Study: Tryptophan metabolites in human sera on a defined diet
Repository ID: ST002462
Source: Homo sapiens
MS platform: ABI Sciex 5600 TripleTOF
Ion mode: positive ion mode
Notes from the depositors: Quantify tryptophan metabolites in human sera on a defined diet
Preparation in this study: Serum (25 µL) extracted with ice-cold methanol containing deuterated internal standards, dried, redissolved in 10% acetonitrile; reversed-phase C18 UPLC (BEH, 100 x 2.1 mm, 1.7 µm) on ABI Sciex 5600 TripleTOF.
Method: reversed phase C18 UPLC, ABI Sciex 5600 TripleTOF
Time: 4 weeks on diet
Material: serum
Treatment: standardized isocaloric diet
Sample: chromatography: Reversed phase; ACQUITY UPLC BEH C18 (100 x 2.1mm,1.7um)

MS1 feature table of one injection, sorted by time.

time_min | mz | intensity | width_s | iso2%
6.29 | 372.304 | 1.3e2 | 18 | -
6.29 | 199.117 | 7.3e1 | 18 | -
6.29 | 100.120 | 7.0e1 | 30 | -
6.29 | 182.101 | 5.6e1 | 11 | -
6.33 | 326.291 | 1.2e2 | 11 | -
6.33 | 245.103 | 9.3e1 | 32 | -
6.33 | 165.076 | 7.7e1 | 28 | -
6.33 | 184.119 | 7.4e1 | 23 | -
6.37 | 239.114 | 4.5e2 | 25 | -
6.37 | 175.052 | 4.1e2 | 16 | -
6.37 | 226.038 | 1.9e2 | 14 | -
6.37 | 137.075 | 1.4e2 | 18 | -
6.37 | 223.156 | 1.0e2 | 34 | -
6.37 | 155.097 | 7.2e1 | 32 | -
6.37 | 103.964 | 6.5e1 | 64 | -
6.37 | 156.119 | 6.3e1 | 11 | -
6.40 | 153.038 | 5.7e2 | 12 | -
6.40 | 241.167 | 5.5e2 | 34 | -
6.40 | 226.168 | 5.2e2 | 9 | -
6.40 | 188.089 | 4.2e2 | 14 | -
6.40 | 217.128 | 3.8e2 | 53 | -
6.40 | 163.092 | 2.4e2 | 14 | -
6.40 | 193.141 | 2.4e2 | 16 | -
6.40 | 260.061 | 1.6e2 | 9 | -
6.40 | 209.101 | 1.5e2 | 18 | -
6.40 | 243.045 | 1.2e2 | 14 | -
6.40 | 140.004 | 1.1e2 | 21 | -
6.40 | 295.149 | 1.0e2 | 25 | -
6.40 | 163.128 | 8.9e1 | 11 | -
6.40 | 179.091 | 8.5e1 | 23 | -
6.40 | 277.246 | 8.5e1 | 37 | -
6.44 | 151.125 | 4.5e2 | 11 | -
6.44 | 179.124 | 4.1e2 | 9 | -
6.44 | 327.117 | 1.6e2 | 23 | -
6.44 | 161.111 | 1.6e2 | 18 | -
6.44 | 126.981 | 1.0e2 | 11 | -
6.48 | 219.196 | 3.8e2 | 23 | -
6.48 | 140.082 | 2.8e2 | 23 | -
6.48 | 180.118 | 2.8e2 | 18 | -
6.48 | 126.066 | 2.8e2 | 18 | -
